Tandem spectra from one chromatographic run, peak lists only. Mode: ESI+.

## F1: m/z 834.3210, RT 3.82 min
m/z|Intensität
245.135|0.223
272.064|0.168
283.072|0.290
301.084|0.231
319.056|0.245
319.093|0.397
346.069|0.769
347.087|0.172
362.117|0.178
364.079|1.000
365.082|0.225
383.924|0.144
544.171|0.231
545.573|0.184
588.054|0.174
590.186|0.680
591.193|0.322
592.197|0.148

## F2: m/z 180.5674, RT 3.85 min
m/z|Intensität
120.044|0.152
124.044|0.128
129.020|0.143
132.074|0.128
137.052|0.167
140.946|0.128
141.069|0.132
141.961|0.130
142.041|0.303
143.037|0.188
145.058|0.120
159.097|0.128
160.050|1.000
164.188|0.137
169.056|0.152
172.063|0.175
177.025|0.124
177.078|0.139

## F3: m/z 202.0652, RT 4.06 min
m/z|Intensität
128.957|0.461
130.065|1.000
140.959|0.500
145.061|0.390
149.013|0.416
151.049|0.370
156.099|0.760
157.011|0.545
158.085|0.662
165.042|0.383
171.055|0.812
176.985|0.396
180.058|0.779
180.987|0.396
184.049|0.403
187.083|0.500
189.062|0.578
193.033|0.377

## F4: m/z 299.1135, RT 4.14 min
m/z|Intensität
95.085|0.532
96.087|0.514
153.102|0.514
158.047|0.541
168.064|0.587
184.995|0.615
187.020|0.578
195.060|0.550
202.071|0.587
204.087|0.560
209.093|0.569
213.070|1.000
239.239|0.578
240.030|0.651
256.051|0.633
257.106|0.816
257.244|0.569
276.077|0.972

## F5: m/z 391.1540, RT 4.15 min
m/z|Intensität
149.021|0.946
181.075|0.674
211.147|0.674
227.086|0.631
244.083|0.620
247.109|0.620
253.086|0.674
254.109|0.631
257.090|0.620
259.056|0.620
270.988|0.652
273.053|0.728
285.043|0.620
300.123|0.718
321.193|0.631
348.994|0.696
354.152|0.739
373.129|1.000

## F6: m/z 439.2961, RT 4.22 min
m/z|Intensität
130.067|0.297
140.142|0.665
181.135|0.365
182.143|0.233
183.159|0.241
197.165|0.860
215.140|1.000
225.156|0.640
226.071|0.322
238.067|0.254
304.118|0.241
326.199|0.288
340.214|0.229
385.169|0.267
388.402|0.284
392.194|0.229
394.284|0.254
419.145|0.229

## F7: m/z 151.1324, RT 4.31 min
m/z|Intensität
90.977|0.049
104.012|0.040
105.070|0.060
107.054|0.045
107.091|0.037
110.973|0.042
120.082|0.239
121.091|0.033
132.007|0.042
132.081|0.051
134.096|0.321
134.937|0.038
135.104|1.000
136.108|0.112
136.860|0.043
137.111|0.053
144.127|0.046
151.129|0.323

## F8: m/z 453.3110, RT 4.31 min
m/z|Intensität
91.057|0.132
99.099|0.139
154.157|0.355
155.162|0.106
161.057|0.117
195.146|0.359
211.179|0.247
215.139|0.555
216.148|0.125
239.181|0.152
247.904|0.110
284.967|0.148
290.095|0.121
314.149|0.114
340.221|0.220
349.103|0.114
407.115|0.112
453.309|1.000

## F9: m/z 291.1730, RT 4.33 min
m/z|Intensität
119.074|0.101
132.081|0.296
164.066|0.095
170.116|0.100
174.071|0.095
178.086|1.000
179.091|0.148
189.152|0.100
227.045|0.106
245.144|0.153
260.070|0.114
260.105|0.103
265.071|0.120
269.032|0.097
272.051|0.101
273.181|0.106
274.116|0.120
291.169|0.164

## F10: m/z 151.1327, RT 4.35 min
m/z|Intensität
104.053|0.056
107.072|0.062
117.071|0.056
118.064|0.046
119.061|0.050
120.082|0.121
121.028|0.046
121.087|0.049
124.019|0.047
133.094|0.054
134.069|0.061
134.096|0.271
134.941|0.053
135.103|1.000
136.107|0.111
146.996|0.046
148.109|0.049
151.130|0.378

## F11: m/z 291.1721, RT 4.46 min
m/z|Intensität
115.052|0.104
116.057|0.103
132.080|0.142
174.043|0.093
178.085|1.000
179.088|0.189
181.016|0.095
202.985|0.129
210.072|0.096
213.111|0.095
227.010|0.099
237.083|0.093
256.022|0.096
273.951|0.114
276.987|0.106
281.059|0.119
281.092|0.111
285.070|0.119

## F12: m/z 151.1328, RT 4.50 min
m/z|Intensität
94.067|0.054
106.005|0.057
107.077|0.082
109.086|0.061
117.057|0.064
120.080|0.141
122.096|0.068
130.042|0.054
132.008|0.081
132.078|0.068
133.006|0.073
134.096|0.450
135.104|1.000
136.107|0.082
137.070|0.053
149.074|0.075
149.123|0.051
151.131|0.317

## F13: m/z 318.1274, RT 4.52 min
m/z|Intensität
113.991|0.283
134.060|0.244
146.059|0.218
157.078|0.327
171.091|1.000
172.089|0.302
179.104|0.251
182.086|0.476
192.100|0.255
233.085|0.218
239.106|0.233
248.061|0.218
256.102|0.247
257.889|0.225
272.115|0.327
274.109|0.225
293.903|0.251
316.124|0.327

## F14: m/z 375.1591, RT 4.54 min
m/z|Intensität
131.996|0.090
146.062|0.085
152.072|0.475
157.083|0.090
166.088|0.102
181.019|0.088
183.084|0.094
194.081|1.000
197.013|0.085
213.115|0.099
228.132|0.085
251.073|0.108
293.106|0.113
329.009|0.088
329.955|0.102
356.095|0.092
359.158|0.127
375.158|0.158

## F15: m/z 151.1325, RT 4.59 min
m/z|Intensität
103.955|0.051
107.077|0.042
108.080|0.063
110.977|0.041
115.043|0.047
119.083|0.059
120.083|0.155
121.087|0.055
128.021|0.055
128.835|0.047
129.016|0.056
132.002|0.046
133.951|0.060
134.096|0.560
135.104|1.000
136.107|0.170
148.108|0.041
151.129|0.301

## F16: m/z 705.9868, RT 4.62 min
m/z|Intensität
199.957|0.064
213.121|0.080
264.090|0.064
414.152|0.071
439.539|0.089
444.090|0.087
473.049|0.064
492.007|0.067
560.898|0.072
566.024|0.080
582.008|0.068
590.404|0.077
619.671|0.066
622.029|0.083
644.009|1.000
645.006|0.231
654.076|0.083
705.986|0.141

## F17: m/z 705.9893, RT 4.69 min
m/z|Intensität
179.077|0.125
239.168|0.162
407.075|0.101
428.482|0.116
465.955|0.149
491.130|0.105
511.168|0.121
539.228|0.143
570.113|0.149
575.003|0.110
581.651|0.103
610.923|0.112
644.008|1.000
645.000|0.344
645.219|0.103
646.014|0.191
647.066|0.103
686.983|0.107

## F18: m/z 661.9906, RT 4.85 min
m/z|Intensität
171.120|0.129
212.015|0.135
300.095|0.124
304.092|0.120
317.023|0.140
339.003|0.151
358.973|0.120
360.192|0.140
434.409|0.126
451.404|0.137
478.057|0.133
520.828|0.124
543.483|0.155
563.607|0.117
602.025|0.208
640.643|0.120
649.742|0.133
659.982|1.000

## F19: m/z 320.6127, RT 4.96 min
m/z|Intensität
116.070|0.513
120.077|0.496
140.000|0.652
154.023|0.626
176.021|0.574
191.070|0.504
193.028|0.556
205.029|0.609
219.103|0.548
232.020|0.556
233.043|0.626
248.020|0.548
253.057|0.609
264.074|0.600
274.097|1.000
303.074|0.522
303.127|0.504
311.253|0.513

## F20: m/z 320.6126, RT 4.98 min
m/z|Intensität
105.072|0.587
138.036|0.540
190.039|0.548
199.083|0.476
221.090|0.516
235.089|0.492
237.055|0.492
253.050|0.571
256.038|0.476
264.110|0.556
270.081|0.548
274.095|1.000
276.881|0.484
294.092|0.500
296.996|0.540
299.054|0.484
301.109|0.508
311.952|0.484

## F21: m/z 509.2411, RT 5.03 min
m/z|Intensität
121.065|0.167
138.050|0.150
156.090|0.117
191.040|0.117
199.108|0.115
239.128|0.117
324.236|0.144
336.086|0.127
341.239|0.140
401.226|0.137
442.519|0.135
446.009|0.125
448.408|0.142
457.991|0.137
491.685|0.129
492.237|0.125
507.167|0.131
509.234|1.000

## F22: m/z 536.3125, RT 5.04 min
m/z|Intensität
167.124|0.068
183.117|0.082
223.926|0.083
229.154|0.314
230.157|0.096
236.143|0.081
269.088|0.071
286.049|0.067
304.864|0.063
326.206|1.000
327.212|0.193
328.216|0.093
352.981|0.075
397.237|0.064
401.072|0.079
428.012|0.068
446.055|0.064
503.601|0.080

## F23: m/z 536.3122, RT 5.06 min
m/z|Intensität
116.068|0.069
183.112|0.075
229.153|0.336
230.168|0.062
240.105|0.073
284.103|0.066
295.124|0.081
296.938|0.063
308.158|0.062
314.118|0.064
326.206|1.000
327.207|0.110
340.151|0.071
358.009|0.064
371.954|0.068
496.051|0.062
505.725|0.068
511.123|0.075

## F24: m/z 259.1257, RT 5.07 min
m/z|Intensität
91.050|0.078
95.017|0.078
105.068|0.077
132.044|0.081
148.000|0.102
154.064|0.197
180.099|0.114
181.075|0.437
195.010|0.078
197.064|0.110
197.976|0.114
199.114|0.082
204.104|0.092
221.165|0.095
231.106|0.081
238.055|0.088
257.246|0.164
259.123|1.000

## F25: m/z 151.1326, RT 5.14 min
m/z|Intensität
104.008|0.038
106.064|0.031
110.973|0.042
111.984|0.036
120.080|0.122
121.084|0.031
122.094|0.049
132.001|0.032
134.007|0.052
134.097|0.261
134.941|0.036
135.104|1.000
136.108|0.154
137.109|0.045
148.115|0.048
151.131|0.347

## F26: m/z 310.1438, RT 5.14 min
m/z|Intensität
122.024|0.327
140.034|0.255
143.121|0.124
151.050|0.537
153.060|0.136
154.087|0.113
169.092|0.108
179.045|1.000
180.044|0.192
196.087|0.343
198.993|0.108
209.029|0.129
225.053|0.115
267.992|0.120
278.064|0.131
282.051|0.115
293.086|0.120
293.167|0.124

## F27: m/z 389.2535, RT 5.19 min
m/z|Intensität
138.989|0.171
144.068|0.168
149.025|0.300
183.849|0.150
206.099|0.153
227.078|0.191
233.119|0.183
238.910|0.163
282.084|0.188
297.992|0.209
306.082|0.153
344.681|0.153
348.999|0.145
349.114|0.209
358.016|0.209
369.108|0.183
387.265|0.155
389.251|1.000

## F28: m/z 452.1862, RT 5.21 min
m/z|Intensität
111.047|0.117
181.091|0.129
188.922|0.098
217.120|0.120
225.067|0.204
229.158|0.126
242.055|0.105
277.965|0.108
305.104|0.105
323.223|0.183
332.226|0.094
339.098|0.237
341.243|0.110
343.990|0.098
380.062|0.096
381.029|0.147
409.210|0.101
452.180|1.000

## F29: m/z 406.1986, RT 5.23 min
m/z|Intensität
116.075|0.128
149.081|0.103
156.077|0.100
157.076|0.121
175.137|0.110
212.108|0.097
226.938|0.097
256.070|0.102
286.982|0.095
290.099|0.095
307.124|0.300
311.913|0.098
341.092|0.097
341.143|0.125
341.253|0.098
344.360|0.097
404.136|0.195
406.194|1.000

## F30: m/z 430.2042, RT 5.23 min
m/z|Intensität
146.059|0.172
174.059|0.500
183.143|0.161
216.080|0.161
228.078|0.208
229.154|1.000
239.067|0.172
246.943|0.178
258.055|0.178
271.109|0.221
309.143|0.227
319.979|0.172
320.930|0.205
328.233|0.169
359.143|0.164
381.989|0.208
403.189|0.205
411.136|0.164

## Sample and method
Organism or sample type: Streptococcus vestibularis
Instrument: maXis
Material: biofilm extract
Title: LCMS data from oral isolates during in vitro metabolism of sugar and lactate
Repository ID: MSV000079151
